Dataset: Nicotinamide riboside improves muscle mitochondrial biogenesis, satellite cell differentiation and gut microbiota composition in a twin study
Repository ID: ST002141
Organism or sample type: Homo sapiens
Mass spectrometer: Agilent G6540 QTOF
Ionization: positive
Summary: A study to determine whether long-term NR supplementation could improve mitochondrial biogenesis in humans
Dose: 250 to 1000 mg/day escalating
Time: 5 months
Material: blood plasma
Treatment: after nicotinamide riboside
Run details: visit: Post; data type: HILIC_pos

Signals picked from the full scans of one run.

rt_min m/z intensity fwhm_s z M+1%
9.67 195.185 5.3e2 6 - -
9.67 340.349 5.3e2 7 - -
9.67 300.202 4.0e2 7 - -
9.68 229.200 6.8e2 18 - -
9.68 279.159 6.7e2 17 - -
9.68 227.175 5.5e2 14 - -
9.69 157.133 3.7e2 7 - -
9.70 336.326 5.7e2 5 1 37
9.71 199.128 5.1e2 6 - -
9.71 211.088 4.5e2 7 - -
9.72 272.228 4.0e2 5 - -
9.72 308.295 4.0e2 4 - -
9.73 413.266 5.1e2 6 - -
9.74 148.110 4.5e2 4 - -
9.75 614.482 5.3e2 7 - -
9.75 325.202 5.0e2 23 - -
9.75 707.490 4.7e2 6 - -
9.75 199.138 4.5e2 4 - -
9.75 110.060 4.2e2 6 - -
9.77 226.177 5.0e2 5 - -
9.77 372.343 4.1e2 10 - -
9.78 419.314 4.4e2 9 - -
9.79 193.930 5.5e2 19 - -
9.79 496.420 3.9e2 10 - -
9.80 152.118 1.0e3 7 - -
9.80 316.320 5.9e2 4 - -
9.80 223.216 3.8e2 7 - -
9.82 203.065 5.7e2 10 - -
9.82 395.167 4.5e2 10 - -
9.83 322.286 3.7e2 6 - -
9.83 439.376 3.7e2 8 - -
9.84 482.404 9.5e2 15 - -
9.84 172.956 5.5e2 20 - -
9.84 340.353 4.7e2 9 - -
9.85 156.113 5.0e2 8 - -
9.85 226.181 4.8e2 16 - -
9.85 284.295 4.2e2 18 - -
9.85 340.348 4.0e2 13 - -
9.86 125.108 1.5e3 4 - -
9.86 336.326 5.5e2 4 - -
9.87 272.233 4.1e2 10 - -
9.88 528.245 3.7e2 7 - -
9.89 350.325 9.2e2 7 - -
9.90 227.174 7.4e2 5 - -
9.90 145.076 6.2e2 9 - -
9.91 393.290 6.9e2 8 - -
9.92 452.394 5.3e2 15 - -
9.92 291.906 4.6e2 14 - -
9.93 196.125 5.2e2 15 - -
9.94 110.059 4.4e2 6 - -
9.95 565.565 3.9e2 20 - -
9.97 209.137 3.8e2 6 - -
9.98 251.186 7.8e2 12 - -
9.98 675.678 5.5e2 3 1 59
9.98 364.341 4.9e2 8 - -
9.98 322.284 4.8e2 9 - -
9.98 155.082 3.8e2 5 - -
9.99 239.083 4.4e2 6 - -
9.99 398.374 3.9e2 7 - -
10.00 177.957 6.7e2 16 - -
10.00 395.167 4.1e2 36 - -
10.01 227.176 5.9e2 10 - -
10.01 223.153 5.2e2 19 - -
10.01 133.076 4.9e2 8 - -
10.01 243.288 4.3e2 21 - -
10.02 276.196 9.6e2 12 - -
10.02 150.113 5.4e2 13 - -
10.02 325.201 5.0e2 7 - -
10.05 438.376 8.0e2 6 - -
10.05 496.417 5.6e2 8 - -
10.07 237.232 6.2e2 13 - -
10.07 203.065 4.5e2 4 - -
10.08 322.288 4.1e2 9 - -
10.09 143.118 6.2e2 9 - -
10.10 208.133 7.3e2 24 - -
10.10 310.311 6.2e2 10 - -
10.10 279.159 6.1e2 10 - -
10.10 181.132 3.7e2 8 - -
10.11 146.081 6.2e2 7 - -
10.13 226.180 5.2e2 6 - -
10.13 419.316 3.8e2 4 - -
10.14 129.101 6.9e2 3 - -
10.14 369.382 4.5e2 6 - -
10.15 141.958 1.0e3 5 - -
10.15 178.107 5.7e2 7 - -
10.15 468.388 5.6e2 7 - -
10.15 203.064 4.1e2 4 - -
10.16 123.055 5.0e2 14 - -
10.17 229.199 5.7e2 10 - -
10.17 235.000 4.6e2 8 - -
10.17 152.945 3.7e2 4 - -
10.19 104.071 1.0e3 7 - -
10.19 89.060 5.8e2 4 - -
10.20 123.086 7.5e2 20 - -
10.20 309.228 6.5e2 12 - -
10.20 214.253 3.7e2 5 - -
10.21 251.185 8.2e2 6 - -
10.21 199.137 5.6e2 17 - -
10.21 157.133 4.8e2 9 - -
10.21 197.127 4.8e2 16 - -
10.21 372.348 4.3e2 7 - -
10.23 182.985 1.4e3 23 - -
10.23 179.129 5.8e2 15 - -
10.23 196.125 5.0e2 6 - -
10.23 325.199 4.4e2 4 - -
10.24 358.094 3.9e2 12 - -
10.24 153.103 3.9e2 3 - -
10.24 59.049 3.8e2 9 - -
10.25 179.125 5.3e2 4 - -
10.25 218.985 4.8e2 16 - -
10.25 428.335 4.7e2 23 - -
10.25 226.157 4.5e2 4 - -
10.26 172.957 5.8e2 6 - -
10.26 157.170 4.5e2 12 - -
10.26 214.253 3.8e2 9 - -
10.27 227.170 6.3e2 6 - -
10.27 369.382 6.1e2 3 - -
10.27 226.179 5.3e2 21 - -
10.27 147.054 4.1e2 13 - -
10.27 181.168 3.8e2 5 - -
10.28 312.365 5.1e2 2 - -
10.28 199.141 4.2e2 6 - -
10.30 203.065 4.8e2 7 - -
10.31 146.080 5.0e2 14 - -
10.32 380.335 4.6e2 18 - -
10.32 139.049 4.4e2 9 - -
10.33 196.128 6.8e2 7 - -
10.34 143.117 5.4e2 21 - -
10.34 229.198 4.5e2 8 - -
10.34 185.127 4.4e2 10 - -
10.35 384.402 7.2e2 23 - -
10.35 199.130 6.0e2 5 - -
10.36 117.091 3.9e2 15 - -
10.37 239.150 1.1e3 6 - -
10.37 147.983 4.4e2 12 - -
10.39 556.441 5.3e2 19 - -
10.39 240.179 5.0e2 11 - -
10.39 340.348 3.9e2 5 - -
10.40 165.112 7.9e2 11 - -
10.40 210.135 5.0e2 8 - -
10.40 372.347 4.0e2 4 - -
10.41 369.384 5.5e2 12 - -
10.41 316.321 4.9e2 10 - -
10.43 435.321 1.3e3 34 - -
10.43 358.369 3.7e2 6 - -
10.44 284.207 4.6e2 4 - -
10.45 119.089 1.3e3 36 - -
10.45 179.127 7.2e2 25 - -
10.45 196.155 7.1e2 6 - -
10.45 296.210 5.3e2 7 - -
10.45 226.160 4.9e2 12 - -
10.47 129.102 6.3e2 11 - -
10.47 103.050 6.3e2 4 - -
10.47 139.049 4.3e2 34 - -
10.48 209.138 1.1e3 8 - -
10.48 195.185 6.0e2 27 - -
10.48 123.055 5.8e2 7 - -
10.48 218.984 4.3e2 6 - -
10.49 239.081 4.4e2 15 - -
10.49 171.150 4.4e2 5 - -
10.50 138.054 4.8e2 5 - -
10.50 210.135 4.3e2 4 - -
10.50 322.286 4.2e2 15 - -
10.52 59.048 4.0e2 12 - -
10.52 161.069 4.0e2 4 - -
10.52 267.178 3.9e2 7 - -
10.53 312.363 5.5e2 18 - -
10.53 312.238 4.9e2 17 - -
10.53 263.085 4.1e2 4 - -
10.54 295.212 1.2e3 24 - -
10.54 437.345 1.1e3 29 - -
10.54 196.126 8.0e2 21 - -
10.54 124.039 5.6e2 8 - -
10.55 281.197 8.9e2 27 - -
10.56 240.144 3.7e2 9 - -
10.56 385.348 3.7e2 5 - -
10.57 196.153 6.1e2 5 - -
10.58 222.113 1.2e3 74 - -
10.58 279.159 6.0e2 20 - -
10.58 141.101 5.0e2 4 - -
10.58 251.151 4.1e2 7 - -
10.58 210.165 3.8e2 6 - -
10.59 149.023 1.1e3 4 - -
10.59 256.176 8.6e2 25 - -
10.59 199.131 6.7e2 13 - -
10.59 358.367 4.6e2 3 - -
10.59 152.098 4.3e2 5 - -
10.59 209.102 3.7e2 21 - -
10.60 336.324 6.7e2 13 - -
10.60 422.327 5.0e2 15 - -
10.60 132.076 4.0e2 9 - -
10.61 223.154 1.6e3 24 - -
10.61 237.170 1.6e3 31 - -
10.62 193.143 1.3e3 42 - -
10.62 382.379 9.1e2 33 - -
10.62 142.097 9.0e2 9 - -
10.62 123.055 4.8e2 4 - -
10.62 223.117 4.1e2 7 - -
10.63 392.288 2.0e3 142 1 25
10.63 309.227 1.1e3 13 - -
10.63 182.138 7.4e2 12 - -
10.63 266.221 4.4e2 7 - -
10.63 272.232 4.2e2 4 - -
10.64 237.232 6.0e2 8 - -
10.64 127.086 4.0e2 18 - -
10.65 150.113 1.0e3 13 - -
10.65 340.353 5.8e2 5 - -
10.65 213.101 3.9e2 4 - -
10.65 111.090 3.8e2 4 - -
10.66 239.149 1.5e3 13 - -
10.66 251.186 1.1e3 17 - -
10.66 199.140 7.1e2 9 - -
10.66 226.162 6.6e2 7 - -
10.66 350.325 6.5e2 6 - -
10.66 240.181 5.4e2 10 - -
10.67 168.123 1.7e3 24 - -
10.67 225.131 9.3e2 7 - -
10.67 227.176 7.0e2 15 - -
10.67 139.122 7.0e2 30 - -
10.67 236.147 5.3e2 6 - -
10.67 395.168 4.6e2 9 - -
10.67 208.170 3.7e2 7 - -
10.68 707.491 7.6e2 5 - -
10.68 281.195 7.4e2 9 - -
10.68 124.039 6.1e2 7 - -
10.68 178.109 4.6e2 7 - -
10.70 708.510 1.9e3 5 1 59
10.70 212.149 1.2e3 20 - -
10.70 496.425 5.4e2 4 - -
10.70 582.590 3.7e2 3 - -
10.71 395.358 4.8e2 6 - -
10.71 169.096 4.6e2 4 - -
10.71 768.640 4.1e2 4 - -
10.72 209.140 8.1e2 11 - -
10.72 698.589 4.1e2 5 - -
10.73 522.597 6.8e2 5 - -
10.73 780.641 4.4e2 6 1 57
10.75 172.956 8.9e2 5 - -
10.75 593.598 5.6e2 6 - -
10.76 377.328 5.7e2 7 - -
10.77 89.060 6.9e2 10 - -
10.77 150.126 5.2e2 4 - -
10.78 226.177 8.1e2 8 - -
10.78 395.355 5.1e2 9 - -
10.79 244.190 8.1e2 9 - -
10.79 282.280 5.9e2 7 - -
10.79 116.070 5.1e2 2 - -
10.81 422.346 3.7e2 8 - -
10.82 279.162 5.0e2 8 - -
10.83 182.985 9.3e2 7 - -
10.84 700.626 7.9e2 9 - -
10.84 683.603 5.8e2 9 - -
10.85 794.723 3.8e2 10 1 76
10.85 808.738 3.7e2 7 - -
10.86 112.039 7.1e2 13 - -
10.86 820.739 5.8e2 7 1 57
10.86 392.286 5.1e2 9 - -
10.86 378.327 4.8e2 10 - -
10.86 768.710 4.2e2 4 - -
10.87 822.756 5.4e2 9 1 76
10.87 277.198 5.1e2 6 - -
10.87 251.153 4.5e2 10 - -
10.87 810.753 4.1e2 6 - -
10.88 701.631 5.6e2 5 - -
10.88 834.755 3.8e2 9 - -
10.89 796.736 5.4e2 6 - -
10.91 902.821 4.7e2 12 1 62
10.92 223.989 6.3e2 7 - -
10.92 297.242 5.8e2 4 - -
10.92 824.770 5.6e2 6 - -
10.92 876.796 4.3e2 6 - -
10.92 836.774 4.2e2 9 - -
10.92 408.329 4.1e2 4 - -
10.92 211.085 3.8e2 4 - -
10.93 676.680 4.4e2 10 - -
10.94 454.371 5.5e2 5 - -
10.94 245.194 4.8e2 12 - -
10.94 262.253 4.1e2 7 - -
10.95 285.297 9.0e2 10 - -
10.95 234.098 6.9e2 13 - -
10.95 277.204 5.7e2 4 - -
10.95 392.291 4.2e2 8 - -
10.95 161.071 4.0e2 4 - -
10.95 213.146 3.7e2 6 - -
10.96 484.407 3.7e2 6 - -
10.97 256.175 5.9e2 12 - -
10.97 133.084 4.5e2 4 - -
10.98 288.253 4.6e2 3 - -
10.98 382.333 3.7e2 6 - -
10.98 498.399 3.7e2 11 - -
11.00 251.185 8.2e2 13 - -
11.00 410.350 4.7e2 9 - -
11.00 208.171 3.8e2 6 - -
11.01 123.098 5.8e2 8 - -
11.01 300.201 5.8e2 7 - -
11.02 257.222 6.9e2 8 - -
11.02 169.086 5.5e2 6 - -
11.02 226.122 5.3e2 4 - -
11.03 381.338 5.3e2 11 - -
11.04 227.175 1.2e3 8 - -
11.04 605.388 1.1e3 18 1 34
11.04 676.683 4.4e2 5 - -
11.04 135.055 4.2e2 5 - -
11.04 235.134 4.2e2 4 - -
11.04 924.017 3.7e2 24 - -
11.05 316.323 5.1e2 4 - -
11.05 237.230 4.0e2 7 - -
11.07 200.165 5.9e2 16 - -
11.07 243.208 5.4e2 13 - -
11.08 675.676 8.4e2 76 - -
11.08 392.286 6.3e2 4 - -
11.08 306.278 5.7e2 10 - -
11.08 572.452 5.0e2 7 - -
11.08 288.253 3.8e2 12 - -
11.08 311.188 3.7e2 12 - -
11.09 123.092 1.1e3 4 - -
11.09 234.222 6.4e2 10 - -
11.09 381.342 6.1e2 8 - -
11.09 149.023 5.5e2 8 - -
11.09 178.159 5.3e2 3 - -
11.10 145.076 6.6e2 6 - -
11.10 161.070 5.0e2 4 - -
11.10 297.240 4.1e2 9 - -
11.11 277.198 6.2e2 11 - -
11.11 688.517 5.2e2 14 - -
11.11 223.217 4.4e2 13 - -
11.11 196.127 4.3e2 5 - -
11.11 290.283 4.2e2 15 - -
11.11 419.316 4.1e2 15 - -
11.12 354.337 6.2e2 16 - -
11.13 279.159 4.4e2 18 - -
11.13 392.343 3.7e2 9 - -
11.14 116.070 4.2e2 4 - -
11.15 125.090 8.1e2 6 - -
11.15 372.274 7.5e2 24 - -
11.15 528.433 4.4e2 9 - -
11.15 349.295 4.0e2 6 - -
11.15 422.353 3.8e2 3 - -
11.15 786.204 3.7e2 13 - -
11.16 125.070 4.7e2 15 - -
11.16 318.025 3.7e2 19 - -
11.17 243.136 7.2e2 9 - -
11.17 199.131 5.4e2 12 - -
11.18 152.118 6.8e2 7 - -
11.18 601.469 6.4e2 15 - -
11.18 230.175 5.0e2 16 - -
11.18 107.070 4.7e2 8 - -
11.18 319.288 4.1e2 3 - -
11.19 172.133 5.2e2 4 - -
11.19 396.330 5.0e2 5 - -
11.19 437.377 4.4e2 6 - -
11.19 466.369 4.0e2 9 - -
11.20 213.145 8.0e2 11 - -
11.20 716.549 4.8e2 5 - -
11.20 228.231 3.9e2 7 - -
11.21 123.097 1.1e3 7 - -
11.21 234.221 6.8e2 13 - -
11.21 566.570 6.3e2 10 - -
11.22 381.341 8.6e2 17 - -
11.22 133.077 7.0e2 11 - -
11.22 195.184 6.4e2 19 - -
11.22 688.526 4.0e2 8 - -
11.22 341.132 3.9e2 7 - -
11.23 224.129 5.8e2 11 - -
11.23 235.133 5.2e2 10 - -
11.23 198.184 4.5e2 18 - -
11.23 283.282 3.7e2 12 - -
11.24 243.289 1.3e3 9 - -
11.24 391.342 1.1e3 12 - -
11.24 422.345 4.0e2 7 - -
11.25 351.329 8.1e2 34 - -
11.25 547.401 5.9e2 15 - -
11.25 290.285 5.8e2 10 - -
11.25 760.580 5.2e2 31 - -
11.25 645.494 4.0e2 26 - -
11.26 396.355 5.6e2 6 - -
11.26 267.170 4.9e2 8 - -
11.26 629.504 4.8e2 24 - -
11.26 169.128 4.7e2 5 - -
11.26 782.574 4.5e2 6 - -
11.26 470.370 4.1e2 6 - -
11.26 335.280 3.9e2 6 - -
11.27 257.223 9.8e2 25 - -
11.27 300.200 8.8e2 4 - -
11.28 363.310 1.1e3 20 - -
11.28 237.232 9.1e2 17 - -
11.28 277.200 7.3e2 16 - -
11.28 319.284 6.0e2 5 - -
11.28 325.206 5.9e2 9 - -
11.28 227.210 5.4e2 3 - -
11.28 372.347 5.4e2 17 - -
11.28 297.245 5.2e2 8 - -
11.28 347.316 5.2e2 6 - -
11.28 547.393 3.7e2 6 - -
11.29 306.280 4.7e2 15 - -
11.30 227.174 1.7e3 20 - -
11.30 138.101 7.1e2 26 - -
11.30 365.345 6.9e2 18 - -
11.30 283.179 6.0e2 8 - -
11.31 283.174 6.2e2 18 - -
